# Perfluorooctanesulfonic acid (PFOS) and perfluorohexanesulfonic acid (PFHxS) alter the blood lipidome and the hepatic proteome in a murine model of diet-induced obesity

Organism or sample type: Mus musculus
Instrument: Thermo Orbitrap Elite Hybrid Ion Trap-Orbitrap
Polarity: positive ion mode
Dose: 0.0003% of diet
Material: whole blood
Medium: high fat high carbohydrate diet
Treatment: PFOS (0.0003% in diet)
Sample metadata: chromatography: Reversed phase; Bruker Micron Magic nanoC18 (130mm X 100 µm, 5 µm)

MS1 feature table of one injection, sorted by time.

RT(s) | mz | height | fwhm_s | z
2269 | 672.428 | 5.6e3 | 175 | 2
2269 | 462.298 | 3.9e3 | 33 | -
2269 | 720.408 | 3.7e3 | 84 | -
2269 | 650.916 | 3.3e3 | 173 | -
2269 | 468.308 | 3.1e3 | 68 | -
2269 | 782.493 | 2.9e3 | 141 | 2
2269 | 682.444 | 2.1e3 | 108 | -
2273 | 631.353 | 1.4e4 | 82 | 1
2273 | 587.327 | 9.3e3 | 80 | 1
2273 | 716.454 | 6.7e3 | 152 | 2
2273 | 738.467 | 5.8e3 | 145 | 2
2273 | 785.489 | 5.8e3 | 13 | -
2273 | 788.616 | 4.1e3 | 205 | -
2273 | 760.981 | 3.6e3 | 126 | -
2273 | 802.515 | 3.3e3 | 17 | -
2273 | 512.655 | 2.6e3 | 87 | -
2273 | 499.275 | 1.9e3 | 13 | -
2273 | 729.498 | 1.6e3 | 55 | -
2273 | 858.549 | 1.6e3 | 32 | -
2273 | 530.324 | 1.6e3 | 13 | -
2273 | 503.306 | 1.5e3 | 16 | -
2275 | 561.111 | 1.5e4 | 249 | 1
2275 | 806.568 | 8.0e3 | 224 | -
2275 | 697.436 | 6.7e3 | 16 | -
2275 | 741.462 | 6.4e3 | 13 | 1
2275 | 763.446 | 5.5e3 | 10 | -
2275 | 758.489 | 4.8e3 | 13 | -
2275 | 543.301 | 4.0e3 | 78 | -
2275 | 628.402 | 3.7e3 | 169 | 2
2275 | 714.463 | 3.7e3 | 13 | -
2275 | 393.261 | 2.2e3 | 33 | -
2275 | 415.254 | 2.1e3 | 51 | -
2275 | 812.616 | 2.1e3 | 166 | -
2277 | 719.419 | 6.1e3 | 10 | -
2277 | 675.392 | 6.0e3 | 13 | -
2277 | 471.078 | 4.6e3 | 179 | -
2277 | 653.410 | 4.5e3 | 13 | -
2277 | 650.415 | 4.5e3 | 141 | -
2277 | 589.343 | 2.8e3 | 73 | -
2277 | 587.340 | 2.4e3 | 8 | -
2277 | 606.389 | 2.2e3 | 136 | -
2277 | 609.384 | 2.2e3 | 9 | -
2277 | 375.095 | 1.7e3 | 19 | -
2278 | 631.366 | 5.1e3 | 10 | -
2278 | 694.943 | 4.9e3 | 135 | -
2278 | 760.480 | 4.1e3 | 158 | -
2278 | 732.553 | 2.4e3 | 201 | -
2278 | 788.542 | 2.2e3 | 94 | -
2278 | 591.358 | 1.9e3 | 26 | -
2278 | 635.385 | 1.9e3 | 8 | -
2278 | 457.099 | 1.8e3 | 20 | -
2278 | 478.000 | 1.8e3 | 90 | -
2278 | 804.505 | 1.8e3 | 41 | -
2278 | 856.529 | 1.8e3 | 41 | -
2278 | 547.332 | 1.7e3 | 16 | -
2281 | 834.599 | 1.9e3 | 166 | -
2281 | 498.314 | 1.4e3 | 19 | -
2283 | 430.888 | 1.2e4 | 11 | -
2283 | 432.885 | 1.1e4 | 7 | -
2283 | 526.328 | 2.8e3 | 32 | -
2283 | 764.521 | 2.4e3 | 186 | -
2283 | 811.667 | 2.0e3 | 90 | -
2283 | 675.940 | 1.8e3 | 46 | -
2283 | 459.280 | 1.8e3 | 32 | -
2283 | 694.411 | 1.6e3 | 19 | -
2285 | 679.423 | 4.4e3 | 14 | -
2285 | 531.118 | 1.8e3 | 66 | -
2288 | 394.162 | 1.4e4 | 18 | -
2288 | 635.397 | 4.6e3 | 11 | -
2288 | 527.331 | 3.6e3 | 78 | -
2288 | 497.979 | 2.0e3 | 37 | -
2288 | 437.236 | 1.8e3 | 47 | -
2288 | 565.053 | 1.8e3 | 51 | -
2288 | 653.426 | 1.8e3 | 50 | -
2293 | 746.434 | 5.7e3 | 121 | -
2293 | 611.356 | 5.5e3 | 73 | -
2293 | 719.465 | 4.4e3 | 116 | 2
2293 | 548.348 | 4.0e3 | 73 | -
2293 | 787.603 | 3.7e3 | 205 | -
2293 | 591.371 | 3.7e3 | 12 | -
2293 | 810.497 | 3.2e3 | 107 | -
2293 | 592.342 | 2.9e3 | 114 | -
2293 | 700.411 | 2.8e3 | 76 | -
2293 | 785.504 | 2.6e3 | 87 | -
2293 | 371.227 | 2.6e3 | 67 | -
2293 | 722.424 | 2.2e3 | 60 | -
2293 | 512.989 | 2.1e3 | 35 | -
2293 | 473.039 | 1.8e3 | 16 | -
2293 | 506.086 | 1.7e3 | 43 | -
2293 | 704.209 | 1.6e3 | 21 | -
2295 | 724.452 | 2.8e4 | 88 | 2
2295 | 790.490 | 9.7e3 | 66 | 2
2295 | 691.918 | 4.2e3 | 67 | 2
2295 | 807.571 | 4.0e3 | 219 | -
2295 | 834.516 | 3.9e3 | 55 | 2
2295 | 556.681 | 3.6e3 | 106 | -
2295 | 779.468 | 2.6e3 | 98 | 2
2295 | 503.148 | 2.5e3 | 21 | -
2295 | 766.972 | 2.2e3 | 57 | -
2295 | 637.904 | 2.1e3 | 37 | -
